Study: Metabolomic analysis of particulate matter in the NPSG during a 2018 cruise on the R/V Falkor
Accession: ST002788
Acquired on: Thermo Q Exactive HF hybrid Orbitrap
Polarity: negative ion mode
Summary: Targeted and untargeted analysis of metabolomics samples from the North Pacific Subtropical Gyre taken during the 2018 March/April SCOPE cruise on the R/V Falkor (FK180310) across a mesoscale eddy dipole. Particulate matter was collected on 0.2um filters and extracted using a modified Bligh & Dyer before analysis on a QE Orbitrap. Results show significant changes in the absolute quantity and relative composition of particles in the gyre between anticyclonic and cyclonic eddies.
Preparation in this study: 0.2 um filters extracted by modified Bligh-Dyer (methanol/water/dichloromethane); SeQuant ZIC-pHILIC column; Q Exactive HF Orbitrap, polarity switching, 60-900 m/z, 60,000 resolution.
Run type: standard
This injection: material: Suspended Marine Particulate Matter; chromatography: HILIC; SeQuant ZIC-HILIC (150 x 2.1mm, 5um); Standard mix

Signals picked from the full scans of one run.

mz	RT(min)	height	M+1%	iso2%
310.898	10.45	1.3e5	-	-
560.876	10.47	2.2e5	-	-
162.066	10.47	1.3e5	-	-
128.031	10.48	3.1e5	-	-
312.398	10.48	1.1e5	-	-
61.027	10.50	2.8e5	-	-
138.952	10.50	1.4e5	-	-
61.017	10.51	5.0e5	-	-
331.555	10.51	2.3e5	-	-
60.967	10.53	4.9e5	-	-
131.035	10.53	3.0e5	-	-
280.929	10.53	2.6e5	-	-
152.970	10.53	1.8e5	-	-
172.062	10.53	1.8e5	-	-
203.092	10.53	1.2e5	-	-
664.118	10.54	5.9e5	23	-
61.002	10.54	4.7e5	-	-
121.051	10.54	3.1e5	-	-
79.956	10.54	2.8e5	-	-
171.932	10.54	1.9e5	-	-
140.958	10.54	1.7e5	-	-
76.997	10.54	1.5e5	-	-
206.075	10.54	1.4e5	-	-
198.955	10.54	1.2e5	-	-
111.019	10.54	1.0e5	-	-
97.065	10.54	8.0e4	-	-
61.009	10.56	1.4e5	-	-
93.008	10.56	1.3e5	-	-
102.988	10.56	7.2e4	-	-
117.091	10.56	6.8e4	-	-
686.089	10.57	1.2e5	-	-
89.023	10.57	1.2e5	-	-
207.953	10.57	1.1e5	-	-
60.870	10.59	5.1e5	-	-
110.035	10.59	1.6e5	-	-
83.993	10.59	1.2e5	-	-
101.034	10.59	7.8e4	-	-
95.979	10.60	3.5e5	-	-
186.078	10.60	1.6e5	-	-
137.035	10.60	9.0e4	-	-
214.080	10.62	7.2e4	-	-
214.070	10.63	5.7e5	-	-
107.024	10.65	2.9e5	-	-
65.997	10.65	2.5e5	-	-
122.035	10.65	2.4e5	-	-
138.066	10.65	1.9e5	-	-
147.067	10.65	1.9e5	-	-
111.055	10.65	1.7e5	-	-
108.019	10.65	1.6e5	-	-
125.034	10.65	1.5e5	-	-
311.897	10.65	1.5e5	-	-
119.024	10.65	1.2e5	-	-
149.046	10.65	1.1e5	-	-
97.040	10.65	1.1e5	-	-
114.019	10.65	1.1e5	-	-
192.976	10.65	1.0e5	-	-
202.073	10.65	8.2e4	-	-
154.946	10.65	7.5e4	-	-
348.870	10.66	5.2e5	-	-
117.018	10.68	3.3e5	-	-
275.984	10.68	1.2e5	-	-
277.129	10.68	1.1e5	-	-
74.024	10.68	1.0e5	-	-
105.935	10.68	8.4e4	-	-
130.040	10.69	3.3e5	-	-
131.035	10.69	3.1e5	-	-
173.082	10.69	1.1e5	-	-
227.330	10.72	1.5e5	-	-
129.091	10.72	7.9e4	-	-
185.041	10.74	1.9e5	-	-
127.050	10.74	1.5e5	-	-
60.978	10.74	1.2e5	-	-
114.972	10.74	1.1e5	-	-
100.039	10.74	1.1e5	-	-
158.007	10.74	9.8e4	-	-
168.014	10.75	2.1e5	-	-
143.070	10.75	2.0e5	-	-
172.957	10.75	1.8e5	-	-
92.024	10.77	5.0e5	-	-
68.013	10.77	3.4e5	-	-
110.035	10.77	1.8e5	-	-
61.009	10.77	1.5e5	-	-
105.996	10.77	8.5e4	-	-
60.974	10.78	1.5e5	-	-
128.034	10.78	1.0e5	-	-
156.942	10.78	7.6e4	-	-
300.924	10.80	1.0e5	-	-
283.264	10.81	2.0e5	-	-
235.031	10.81	2.0e5	-	-
342.113	10.83	1.1e5	-	-
455.097	10.83	7.5e4	-	-
289.042	10.84	2.3e5	-	-
158.963	10.84	9.1e4	-	-
60.870	10.86	5.0e5	-	-
375.119	10.87	2.0e5	-	-
352.146	10.87	1.8e5	-	-
137.035	10.87	1.1e5	-	-
231.087	10.87	1.0e5	-	-
341.109	10.89	5.0e5	-	-
83.993	10.89	1.3e5	-	-
287.125	10.89	1.1e5	-	-
129.091	10.90	1.1e5	-	-
339.904	10.92	4.4e5	-	-
208.949	10.92	1.9e5	-	-
215.074	10.92	8.7e4	-	-
94.963	10.92	7.7e4	-	-
219.051	10.95	4.5e5	-	-
331.115	10.95	3.8e5	-	-
142.962	10.95	9.3e4	-	-
207.953	10.96	1.4e5	-	-
259.119	10.96	8.9e4	-	-
134.035	10.98	4.0e5	-	-
136.051	10.98	3.2e5	-	-
131.034	10.98	3.1e5	-	-
175.061	10.98	3.0e5	-	-
171.067	10.98	2.6e5	-	-
66.009	10.98	2.4e5	-	-
93.008	10.98	2.2e5	-	-
60.979	10.98	1.8e5	-	-
99.019	10.98	1.5e5	-	-
97.065	10.98	1.5e5	-	-
198.078	10.98	1.4e5	-	-
146.071	10.98	1.3e5	-	-
88.039	10.98	1.2e5	-	-
185.045	10.98	1.2e5	-	-
78.918	10.99	1.3e5	-	-
256.946	10.99	1.2e5	-	-
187.097	10.99	8.3e4	-	-
174.940	11.01	2.1e5	-	-
84.008	11.01	1.2e5	-	-
220.938	11.01	1.2e5	-	-
213.073	11.01	1.1e5	-	-
206.075	11.01	1.0e5	-	-
105.959	11.01	8.0e4	-	-
249.970	11.02	1.7e5	-	-
136.957	11.02	1.1e5	-	-
158.963	11.04	1.3e5	-	-
117.003	11.04	1.1e5	-	-
90.008	11.05	1.4e5	-	-
255.923	11.05	9.7e4	-	-
157.997	11.07	2.3e5	-	-
562.874	11.07	1.0e5	-	-
61.036	11.08	2.1e5	-	-
137.939	11.10	1.7e5	-	-
61.017	11.10	1.5e5	-	-
157.015	11.11	1.0e5	-	-
189.040	11.11	9.5e4	-	-
174.974	11.11	8.5e4	-	-
87.044	11.14	2.1e5	-	-
135.982	11.16	2.8e5	-	-
185.082	11.16	1.1e5	-	-
61.009	11.17	1.7e5	-	-
131.035	11.19	4.1e5	-	-
163.062	11.19	3.5e5	-	-
75.008	11.19	1.8e5	-	-
149.046	11.19	1.8e5	-	-
144.056	11.19	1.5e5	-	-
111.019	11.19	1.4e5	-	-
74.024	11.19	1.4e5	-	-
137.035	11.19	1.2e5	-	-
119.024	11.19	9.7e4	-	-
134.978	11.22	1.1e5	-	-
125.035	11.23	1.4e5	-	-
60.974	11.26	2.0e5	-	-
265.079	11.26	1.6e5	-	-
114.972	11.26	8.1e4	-	-
662.102	11.28	4.2e5	32	-
94.963	11.28	9.7e4	-	-
250.963	11.28	9.0e4	-	-
135.960	11.28	8.3e4	-	-
121.040	11.29	2.1e5	-	-
310.898	11.31	1.4e5	-	-
146.035	11.31	1.2e5	-	-
143.070	11.31	8.3e4	-	-
173.045	11.32	3.3e5	-	-
140.018	11.32	1.2e5	-	-
171.138	11.32	7.4e4	-	-
347.060	11.34	2.0e5	-	-
134.985	11.34	1.5e5	-	-
540.054	11.34	1.4e5	-	-
84.008	11.34	1.0e5	-	-
98.966	11.34	8.8e4	-	-
214.048	11.35	1.8e5	-	-
61.036	11.37	2.1e5	-	-
178.002	11.37	1.6e5	-	-
83.993	11.37	9.4e4	-	-
114.973	11.37	9.2e4	-	-
386.036	11.38	2.2e5	-	-
391.021	11.38	1.2e5	-	-
117.003	11.38	1.1e5	-	-
219.087	11.38	7.3e4	-	-
97.039	11.40	1.8e5	-	-
100.039	11.40	1.2e5	-	-
74.024	11.40	1.1e5	-	-
60.869	11.41	5.2e5	-	-
171.067	11.41	4.6e5	-	-
157.051	11.41	4.6e5	-	-
130.040	11.41	4.5e5	-	-
90.009	11.41	4.0e5	-	-
185.082	11.41	1.8e5	-	-
